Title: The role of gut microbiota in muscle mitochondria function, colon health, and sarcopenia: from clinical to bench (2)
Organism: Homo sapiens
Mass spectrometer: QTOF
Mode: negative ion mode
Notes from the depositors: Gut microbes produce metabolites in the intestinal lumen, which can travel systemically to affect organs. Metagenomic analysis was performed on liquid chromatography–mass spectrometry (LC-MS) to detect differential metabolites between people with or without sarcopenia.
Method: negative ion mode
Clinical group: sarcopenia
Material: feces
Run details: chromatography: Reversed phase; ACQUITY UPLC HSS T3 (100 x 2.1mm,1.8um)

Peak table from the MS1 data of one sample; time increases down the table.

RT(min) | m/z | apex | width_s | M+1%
6.25 | 159.045 | 9.9e2 | 3 | -
6.25 | 516.187 | 8.7e2 | 3 | -
6.25 | 569.312 | 7.4e2 | 11 | -
6.25 | 399.219 | 7.0e2 | 6 | -
6.25 | 209.155 | 5.1e2 | 2 | -
6.25 | 489.168 | 4.6e2 | 2 | -
6.25 | 513.212 | 3.8e2 | 2 | -
6.25 | 103.977 | 3.1e2 | 6 | -
6.25 | 393.151 | 3.0e2 | 2 | -
6.26 | 279.159 | 1.4e3 | 3 | -
6.26 | 315.127 | 1.1e3 | 23 | -
6.26 | 317.134 | 4.6e2 | 6 | -
6.26 | 277.143 | 3.7e2 | 3 | -
6.26 | 501.319 | 3.3e2 | 6 | -
6.26 | 342.155 | 1.1e3 | 3 | -
6.26 | 674.338 | 8.1e2 | 7 | 45
6.26 | 192.958 | 7.6e2 | 60 | -
6.26 | 647.319 | 5.2e2 | 6 | -
6.26 | 571.328 | 3.1e2 | 10 | -
6.27 | 609.327 | 9.0e2 | 8 | 50
6.27 | 424.050 | 7.8e2 | 3 | -
6.27 | 463.306 | 5.3e2 | 3 | -
6.27 | 321.168 | 4.3e2 | 3 | -
6.28 | 362.181 | 5.0e2 | 4 | -
6.29 | 399.183 | 3.4e2 | 8 | -
6.29 | 527.319 | 3.4e2 | 3 | -
6.30 | 198.907 | 4.2e2 | 16 | -
6.30 | 268.953 | 3.7e2 | 36 | -
6.30 | 222.832 | 2.7e2 | 4 | -
6.31 | 183.102 | 4.0e2 | 2 | -
6.31 | 513.250 | 3.6e2 | 3 | -
6.31 | 257.174 | 3.0e2 | 9 | -
6.31 | 255.159 | 3.0e2 | 5 | -
6.31 | 341.196 | 1.5e3 | 3 | -
6.31 | 110.984 | 3.4e2 | 6 | -
6.31 | 477.284 | 3.3e2 | 2 | -
6.32 | 225.056 | 6.6e2 | 5 | -
6.33 | 467.195 | 1.0e3 | 6 | 31
6.33 | 269.045 | 7.7e2 | 4 | -
6.33 | 178.834 | 5.1e2 | 73 | -
